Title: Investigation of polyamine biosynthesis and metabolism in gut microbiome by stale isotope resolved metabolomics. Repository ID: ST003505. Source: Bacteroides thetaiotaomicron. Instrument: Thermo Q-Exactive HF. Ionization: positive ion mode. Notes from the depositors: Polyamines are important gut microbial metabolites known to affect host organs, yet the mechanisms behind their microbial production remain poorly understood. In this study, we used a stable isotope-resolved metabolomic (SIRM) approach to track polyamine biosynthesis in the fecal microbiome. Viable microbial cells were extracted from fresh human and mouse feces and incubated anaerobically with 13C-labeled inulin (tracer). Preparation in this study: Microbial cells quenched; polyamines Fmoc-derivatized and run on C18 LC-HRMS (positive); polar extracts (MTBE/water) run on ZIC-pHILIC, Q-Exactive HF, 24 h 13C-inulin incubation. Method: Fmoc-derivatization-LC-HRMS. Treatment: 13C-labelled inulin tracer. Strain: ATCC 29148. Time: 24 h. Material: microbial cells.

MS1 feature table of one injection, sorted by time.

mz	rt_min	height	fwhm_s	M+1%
305.295	14.41	2.3e6	25	-
306.298	14.41	8.6e5	9	-
75.074	14.42	3.2e6	19	-
338.310	14.42	2.8e6	21	-
701.409	14.42	2.5e6	19	42
75.075	14.42	2.2e6	19	-
75.185	14.42	1.5e6	18	-
338.297	14.42	1.3e6	8	-
105.070	14.42	8.1e5	14	-
528.499	14.43	1.2e6	20	-
75.187	14.43	1.1e6	19	-
111.021	14.46	3.8e6	9	-
338.774	14.46	1.5e6	4	-
336.547	14.47	2.0e6	3	-
340.150	14.47	2.0e6	3	-
337.982	14.47	1.3e6	8	-
328.321	14.50	9.3e5	11	-
338.379	14.51	2.1e6	7	-
240.232	14.51	1.0e6	23	-
360.323	14.53	1.1e6	4	-
217.147	14.53	1.0e6	15	-
338.386	14.54	1.4e6	8	-
337.913	14.54	1.3e6	11	-
534.247	14.54	1.2e6	5	-
226.217	14.54	9.9e5	27	-
438.267	14.54	8.9e5	21	-
81.045	14.55	4.2e6	3	-
101.071	14.55	2.4e6	16	-
82.053	14.55	2.2e6	5	-
256.227	14.55	1.3e6	9	-
103.087	14.55	1.0e6	43	-
766.536	14.55	9.1e5	20	-
110.072	14.56	5.5e6	27	-
111.021	14.56	4.6e6	17	-
122.072	14.56	3.4e6	10	-
304.868	14.56	1.2e6	3	-
237.661	14.56	1.0e6	8	-
137.082	14.56	1.0e6	4	-
184.986	14.56	1.0e6	11	-
749.537	14.56	9.4e5	3	-
167.093	14.56	8.1e5	7	-
748.525	14.56	7.9e5	11	-
84.056	14.56	7.3e5	33	-
254.212	14.57	1.4e6	11	-
272.222	14.57	1.2e6	8	-
108.518	14.58	8.9e5	19	-
81.045	14.61	6.7e6	2	-
85.040	14.61	3.8e6	4	-
671.644	14.61	1.4e6	7	46
338.769	14.62	7.6e5	7	-
99.056	14.63	2.5e6	13	-
179.093	14.63	1.1e6	13	-
123.079	14.68	5.1e6	7	-
723.661	14.70	2.4e6	8	50
192.146	14.70	8.0e5	12	-
163.148	14.71	3.6e6	11	17
771.646	14.71	1.8e6	10	-
181.159	14.72	3.6e6	11	12
211.169	14.72	3.1e6	11	-
95.086	14.72	1.7e6	14	-
245.175	14.72	1.4e6	11	21
109.102	14.72	1.3e6	12	-
209.178	14.72	9.5e5	11	-
110.072	14.73	6.2e6	4	-
122.072	14.73	3.1e6	4	-
429.368	14.73	9.6e5	14	-
126.103	14.74	4.8e6	5	-
112.087	14.74	4.5e6	9	-
87.092	14.74	4.4e6	4	-
163.098	14.74	3.0e6	13	-
128.118	14.74	3.0e6	4	-
153.114	14.74	2.6e6	32	-
136.087	14.74	2.0e6	13	-
138.103	14.74	1.7e6	7	-
338.360	14.74	1.7e6	8	-
167.129	14.74	1.4e6	4	-
227.164	14.74	1.1e6	11	-
140.118	14.74	1.0e6	4	-
194.140	14.74	9.2e5	4	-
152.118	14.74	8.8e5	10	-
731.491	14.74	7.8e5	33	-
101.108	14.74	7.7e5	5	-
86.080	14.74	7.4e5	10	-
173.133	14.75	5.7e6	11	-
772.649	14.75	7.9e5	9	-
131.086	14.75	7.6e5	11	-
198.185	14.76	7.4e6	11	14
191.143	14.76	5.7e6	11	-
193.159	14.76	4.1e6	10	17
175.148	14.76	3.2e6	11	14
409.312	14.76	2.7e6	8	15
266.173	14.76	1.4e6	10	16
362.303	14.76	1.1e6	7	29
481.284	14.76	9.8e5	17	-
317.284	14.76	9.4e5	27	28
368.316	14.76	9.1e5	10	-
81.071	14.76	8.7e5	13	-
350.305	14.76	8.3e5	12	-
424.282	14.77	4.6e6	9	23
747.522	14.78	2.3e6	20	-
680.480	14.79	6.4e6	21	-
250.178	14.79	3.0e6	8	13
415.342	14.79	2.3e6	10	30
221.175	14.79	1.4e6	8	-
341.269	14.79	1.2e6	12	29
313.274	14.79	7.6e5	23	-
607.391	14.80	7.6e5	22	-
85.040	14.82	1.8e6	5	-
151.098	14.83	2.4e6	21	-
341.316	14.83	1.6e6	12	-
165.114	14.83	1.4e6	21	-
109.076	14.83	1.3e6	26	-
137.082	14.83	1.0e6	21	-
192.124	14.83	1.0e6	14	-
161.082	14.83	7.5e5	7	-
181.108	14.83	7.4e5	4	-
177.114	14.83	7.4e5	21	-
128.082	14.83	7.4e5	35	-
455.334	14.85	2.0e6	10	-
239.237	14.85	1.6e6	11	-
396.224	14.85	9.9e5	17	-
459.302	14.86	7.1e6	16	-
394.223	14.86	7.8e5	15	-
118.087	14.87	3.7e6	25	-
140.068	14.87	8.4e5	15	-
708.510	14.88	3.3e6	17	47
476.329	14.88	1.9e6	16	32
502.345	14.89	1.4e6	12	30
393.220	14.90	3.2e6	17	-
460.306	14.90	2.3e6	15	19
670.467	14.90	2.0e6	14	39
397.216	14.90	1.6e6	16	-
110.072	14.91	5.7e6	7	-
395.220	14.91	4.9e6	18	-
122.071	14.91	2.9e6	6	-
128.118	14.91	2.0e6	11	-
748.526	14.91	1.2e6	20	-
190.109	14.91	1.0e6	15	-
666.463	14.93	1.4e6	27	-
720.511	14.93	1.1e6	18	-
569.241	14.94	3.0e6	28	37
681.483	14.94	2.8e6	21	-
327.078	14.94	2.4e6	48	-
299.258	14.94	2.2e6	22	19
422.303	14.94	1.7e6	12	28
523.472	14.94	1.5e6	20	33
522.358	14.94	1.0e6	12	39
555.225	14.94	9.9e5	24	45
404.316	14.94	9.7e5	12	37
585.215	14.94	8.6e5	31	44
304.870	14.94	7.3e5	4	-
155.129	14.95	1.4e6	15	-
122.071	14.97	2.6e6	3	-
122.071	15.03	2.5e6	4	-
654.444	15.03	7.5e5	35	-
494.363	15.04	1.1e6	13	40
101.035	15.05	7.5e5	11	-
653.441	15.06	1.5e6	34	-
763.517	15.06	1.4e6	36	-
793.528	15.06	1.2e6	21	56
108.518	15.06	9.4e5	26	-
529.502	15.06	8.5e5	33	-
98.512	15.08	3.8e6	18	-
81.045	15.09	7.2e6	3	5
82.053	15.09	5.1e6	3	-
163.098	15.09	3.9e6	10	-
99.056	15.09	3.2e6	6	-
140.082	15.09	3.0e6	10	7
85.040	15.09	2.8e6	6	-
112.018	15.09	1.7e6	12	-
179.092	15.09	1.5e6	5	-
107.061	15.09	7.9e5	9	-
403.342	15.12	7.4e5	12	27
122.071	15.15	2.7e6	7	-
112.087	15.15	2.6e6	17	-
149.023	15.16	7.0e6	2	8
282.279	15.16	6.7e6	2	20
533.243	15.16	3.3e6	5	-
110.020	15.16	2.5e6	19	-
226.180	15.16	2.0e6	3	-
256.263	15.16	1.6e6	3	-
721.507	15.16	1.3e6	7	-
341.316	15.16	7.7e5	3	-
528.499	15.18	2.4e6	35	-
111.021	15.19	5.5e6	5	-
283.263	15.20	8.0e5	25	23
423.337	15.21	1.2e6	13	32
111.021	15.25	5.3e6	4	-
523.324	15.28	1.0e6	13	32
87.092	15.29	2.3e6	8	-
123.079	15.30	5.2e6	3	-
122.071	15.30	2.3e6	5	-
82.053	15.30	1.6e6	3	7
518.369	15.31	1.9e6	10	29
533.243	15.32	4.5e6	2	39
111.092	15.32	3.0e6	9	-
282.279	15.32	2.0e6	4	22
121.065	15.32	1.5e6	2	-
354.336	15.32	1.5e6	2	-
256.263	15.32	9.4e5	2	-
